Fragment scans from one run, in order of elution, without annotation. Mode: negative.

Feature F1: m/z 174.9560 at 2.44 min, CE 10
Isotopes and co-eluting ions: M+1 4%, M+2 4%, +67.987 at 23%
68.9301 [100%]
100.1377 [90%]
113.9112 [48%]
123.8421 [40%]
130.9696 [54%]

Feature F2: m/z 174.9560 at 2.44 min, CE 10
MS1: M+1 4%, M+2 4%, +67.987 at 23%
52.0450 [10%]
130.9640 [100%]
134.9582 [23%]
155.9214 [17%]
174.9565 [9%]

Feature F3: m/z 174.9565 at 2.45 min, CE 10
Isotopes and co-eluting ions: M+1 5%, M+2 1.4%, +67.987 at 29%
51.8412 [34%]
74.9860 [100%]
82.5692 [44%]
124.4808 [28%]
125.1959 [92%]
140.4993 [25%]
155.9149 [84%]
157.7227 [34%]

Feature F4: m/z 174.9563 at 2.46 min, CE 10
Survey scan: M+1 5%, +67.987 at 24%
55.1263 [50%]
77.5415 [61%]
77.5968 [80%]
86.7693 [76%]
97.4446 [100%]
99.2821 [57%]
103.1004 [20%]
103.8228 [21%]
109.4973 [56%]
113.2310 [53%]
113.5729 [24%]
122.4580 [41%]
130.9700 [40%]
161.8148 [64%]

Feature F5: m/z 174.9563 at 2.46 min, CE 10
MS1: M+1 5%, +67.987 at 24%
131.9079 [50%]
146.9604 [100%]

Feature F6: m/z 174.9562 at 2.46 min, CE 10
103.6542 [100%]
132.0957 [73%]
139.2166 [52%]
156.0796 [44%]
162.0423 [85%]

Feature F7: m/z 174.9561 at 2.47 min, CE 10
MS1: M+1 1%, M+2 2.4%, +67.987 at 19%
59.1480 [50%]
59.7604 [18%]
60.1600 [33%]
76.5260 [40%]
79.8550 [25%]
86.9771 [100%]
100.4669 [43%]
111.8269 [24%]
130.9700 [21%]
149.9321 [16%]
157.5812 [23%]
164.7173 [26%]

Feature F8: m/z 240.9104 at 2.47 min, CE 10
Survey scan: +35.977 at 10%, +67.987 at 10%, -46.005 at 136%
102.9736 [52%]
132.9084 [28%]
146.9586 [46%]
148.8975 [37%]
150.9151 [100%]
151.8164 [22%]
167.8705 [82%]
196.8923 [27%]
204.8514 [64%]
226.8846 [57%]

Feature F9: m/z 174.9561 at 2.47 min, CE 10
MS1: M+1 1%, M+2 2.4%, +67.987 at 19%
106.8975 [79%]
130.9657 [100%]

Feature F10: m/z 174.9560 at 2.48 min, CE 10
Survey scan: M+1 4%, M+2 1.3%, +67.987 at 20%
90.3153 [50%]
106.2858 [65%]
115.8486 [31%]
130.9627 [100%]
141.1879 [65%]

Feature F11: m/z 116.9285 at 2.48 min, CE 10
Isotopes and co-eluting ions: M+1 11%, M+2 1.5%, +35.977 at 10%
116.9299 [100%]

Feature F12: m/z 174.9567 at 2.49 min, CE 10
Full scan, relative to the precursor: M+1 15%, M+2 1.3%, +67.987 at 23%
84.0964 [100%]
100.0672 [45%]
130.9701 [69%]
131.0988 [37%]

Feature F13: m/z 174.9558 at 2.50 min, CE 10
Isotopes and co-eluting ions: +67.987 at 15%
67.0085 [11%]
80.9502 [100%]
102.9726 [24%]
109.9276 [19%]
148.9663 [19%]
156.9063 [36%]

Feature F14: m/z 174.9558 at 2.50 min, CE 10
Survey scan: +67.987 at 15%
86.9770 [48%]
130.9656 [100%]
130.9724 [46%]
146.9613 [71%]

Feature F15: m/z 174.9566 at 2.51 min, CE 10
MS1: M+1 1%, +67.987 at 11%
65.3447 [23%]
71.9908 [23%]
122.6456 [100%]
125.2355 [20%]
146.7573 [55%]
155.9398 [18%]

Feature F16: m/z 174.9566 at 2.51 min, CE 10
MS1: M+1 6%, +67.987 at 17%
60.4401 [62%]
77.5037 [22%]
86.6209 [46%]
130.9639 [100%]
150.8155 [31%]
155.5340 [41%]
159.8863 [54%]
165.4183 [77%]

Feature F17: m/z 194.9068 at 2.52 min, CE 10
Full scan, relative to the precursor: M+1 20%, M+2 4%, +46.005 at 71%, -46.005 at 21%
77.5376 [36%]
96.9606 [100%]
116.9334 [33%]
150.9150 [38%]

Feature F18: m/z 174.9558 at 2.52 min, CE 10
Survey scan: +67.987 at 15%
74.6412 [32%]
106.6208 [100%]
135.0008 [43%]
163.1835 [64%]
174.9581 [39%]

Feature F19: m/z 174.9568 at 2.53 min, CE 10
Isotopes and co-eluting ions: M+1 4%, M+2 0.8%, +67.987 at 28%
83.1867 [100%]
83.8270 [54%]
148.8196 [19%]

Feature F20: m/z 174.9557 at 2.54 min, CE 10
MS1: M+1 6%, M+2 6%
130.9662 [100%]
131.9726 [71%]

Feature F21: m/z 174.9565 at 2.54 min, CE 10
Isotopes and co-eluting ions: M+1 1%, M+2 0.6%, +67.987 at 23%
51.1921 [100%]
56.7625 [48%]
66.0843 [47%]
73.4429 [24%]
78.9589 [23%]
86.9766 [61%]
139.2746 [24%]

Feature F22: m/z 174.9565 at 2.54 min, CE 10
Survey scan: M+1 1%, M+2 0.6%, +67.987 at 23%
86.9760 [93%]
112.4843 [55%]
146.9598 [100%]

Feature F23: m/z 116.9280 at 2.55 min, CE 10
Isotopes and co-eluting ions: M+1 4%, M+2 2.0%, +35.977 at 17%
99.7963 [100%]

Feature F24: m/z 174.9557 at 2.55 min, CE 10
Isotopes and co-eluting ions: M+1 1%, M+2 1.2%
114.6310 [100%]
132.9036 [100%]

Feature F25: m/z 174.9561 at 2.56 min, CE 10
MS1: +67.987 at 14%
51.0052 [39%]
76.0053 [39%]
86.9792 [64%]
130.9725 [100%]

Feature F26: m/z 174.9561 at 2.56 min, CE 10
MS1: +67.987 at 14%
130.9647 [100%]

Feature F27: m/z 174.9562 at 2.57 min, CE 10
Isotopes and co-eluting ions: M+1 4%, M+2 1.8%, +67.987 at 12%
111.0319 [76%]
118.8697 [100%]
130.9649 [71%]
161.9052 [44%]

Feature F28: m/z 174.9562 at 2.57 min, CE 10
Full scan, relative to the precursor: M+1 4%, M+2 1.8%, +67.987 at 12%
86.9760 [63%]
102.9862 [51%]
106.9649 [45%]
130.9662 [35%]
157.8983 [43%]
174.9552 [100%]

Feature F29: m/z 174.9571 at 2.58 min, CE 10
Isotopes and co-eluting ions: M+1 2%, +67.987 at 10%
51.3759 [28%]
52.5064 [36%]
56.1638 [43%]
102.3195 [52%]
102.9728 [42%]
130.9652 [100%]
146.8510 [32%]

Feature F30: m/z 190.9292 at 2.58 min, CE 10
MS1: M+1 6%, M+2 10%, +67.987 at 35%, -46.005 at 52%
76.9343 [55%]
111.0100 [45%]
162.8943 [73%]
172.8646 [31%]
174.8631 [100%]

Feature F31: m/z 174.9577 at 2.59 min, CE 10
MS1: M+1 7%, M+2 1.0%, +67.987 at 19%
78.9035 [32%]
122.7080 [100%]
129.1822 [61%]
134.8926 [43%]
168.3652 [77%]

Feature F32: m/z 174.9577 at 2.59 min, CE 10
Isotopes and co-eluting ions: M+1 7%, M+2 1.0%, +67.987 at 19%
86.9751 [37%]
158.8675 [100%]

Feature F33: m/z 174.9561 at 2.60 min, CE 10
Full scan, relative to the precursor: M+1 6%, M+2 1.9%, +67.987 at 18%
78.9089 [100%]
134.9678 [23%]
146.9613 [35%]
174.9589 [24%]

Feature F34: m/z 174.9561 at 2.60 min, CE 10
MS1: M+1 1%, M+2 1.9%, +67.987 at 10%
86.9767 [28%]
86.9892 [88%]
130.9667 [100%]
166.8532 [95%]
174.9544 [80%]

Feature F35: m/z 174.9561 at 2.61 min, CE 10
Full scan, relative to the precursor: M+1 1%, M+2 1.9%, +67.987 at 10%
133.9083 [100%]

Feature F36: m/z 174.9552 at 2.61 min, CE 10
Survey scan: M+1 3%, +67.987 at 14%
86.0904 [45%]
95.9346 [83%]
130.9626 [75%]
130.9708 [100%]
174.9517 [41%]

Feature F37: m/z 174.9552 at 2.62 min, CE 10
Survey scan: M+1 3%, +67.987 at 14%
83.9298 [100%]

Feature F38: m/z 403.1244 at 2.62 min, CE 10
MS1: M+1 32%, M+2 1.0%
110.9687 [20%]
119.1198 [26%]
149.1919 [100%]
190.9982 [19%]
243.8766 [30%]
291.7802 [25%]
293.0860 [34%]
293.8077 [16%]
385.7796 [25%]

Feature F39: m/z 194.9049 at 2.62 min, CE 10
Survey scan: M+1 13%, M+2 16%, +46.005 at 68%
152.9031 [100%]

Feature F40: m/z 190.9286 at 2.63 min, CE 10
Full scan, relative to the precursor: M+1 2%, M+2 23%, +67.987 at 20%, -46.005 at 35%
100.9312 [85%]
146.8951 [100%]

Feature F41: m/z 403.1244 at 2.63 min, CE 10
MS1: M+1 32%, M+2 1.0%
149.0438 [35%]
233.0685 [54%]
262.8812 [81%]
270.8336 [40%]
273.8620 [100%]
294.8465 [29%]
360.8435 [73%]

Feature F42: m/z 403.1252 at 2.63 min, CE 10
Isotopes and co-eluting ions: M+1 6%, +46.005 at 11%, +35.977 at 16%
66.9913 [31%]
83.8978 [15%]
89.0236 [31%]
107.0124 [20%]
109.8705 [21%]
146.9242 [29%]
151.1761 [33%]
175.8608 [23%]
206.8619 [68%]
227.8468 [16%]
252.7987 [100%]
262.8974 [38%]
287.7575 [29%]
316.0052 [17%]
331.6530 [36%]
334.8846 [17%]
358.7989 [56%]
403.1206 [42%]
403.1292 [57%]

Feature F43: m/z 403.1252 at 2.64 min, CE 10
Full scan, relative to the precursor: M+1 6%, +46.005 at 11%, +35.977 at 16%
146.9480 [41%]
192.0589 [100%]
232.8228 [44%]
369.7827 [91%]
403.1204 [53%]

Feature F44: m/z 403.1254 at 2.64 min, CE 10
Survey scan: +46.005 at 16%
63.9342 [57%]
78.9106 [69%]
126.0265 [41%]
162.0073 [46%]
172.9537 [100%]
178.0009 [29%]
191.0563 [77%]
207.8566 [22%]
222.8446 [20%]
222.8804 [41%]
239.8086 [52%]
293.7977 [20%]
310.7995 [65%]
351.0325 [42%]
357.2191 [27%]
360.8270 [46%]
369.3600 [28%]
373.9267 [75%]
379.8028 [42%]
385.7758 [43%]
388.8142 [55%]
388.9595 [48%]

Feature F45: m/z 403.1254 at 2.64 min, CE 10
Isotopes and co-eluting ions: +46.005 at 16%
281.8166 [60%]
297.8729 [60%]
318.1562 [100%]
403.1282 [21%]

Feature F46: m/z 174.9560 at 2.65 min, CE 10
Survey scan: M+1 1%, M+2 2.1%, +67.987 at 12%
61.9786 [100%]
130.9647 [70%]
132.9863 [89%]
145.9058 [66%]
153.9702 [46%]
159.8934 [31%]
174.9599 [66%]

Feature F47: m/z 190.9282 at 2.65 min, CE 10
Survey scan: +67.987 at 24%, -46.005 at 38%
150.9204 [100%]

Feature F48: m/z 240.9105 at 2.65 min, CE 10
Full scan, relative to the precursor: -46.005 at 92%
129.0310 [100%]
132.9039 [43%]
150.9139 [53%]
152.9142 [48%]
154.8967 [59%]
194.9037 [21%]
194.9097 [43%]
214.1117 [59%]
222.8708 [40%]

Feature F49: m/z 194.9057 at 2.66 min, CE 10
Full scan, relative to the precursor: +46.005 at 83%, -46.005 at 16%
150.9144 [100%]

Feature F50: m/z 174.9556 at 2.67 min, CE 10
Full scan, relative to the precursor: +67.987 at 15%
86.9764 [100%]

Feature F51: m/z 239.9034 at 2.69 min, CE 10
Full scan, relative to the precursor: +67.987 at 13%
80.9308 [46%]
130.9657 [84%]
133.8984 [46%]
148.9022 [33%]
150.9145 [100%]
167.8912 [41%]
194.9006 [57%]
196.0742 [44%]
196.9048 [48%]
222.8550 [49%]
222.8627 [28%]

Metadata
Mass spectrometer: Waters SYNAPT G2-S
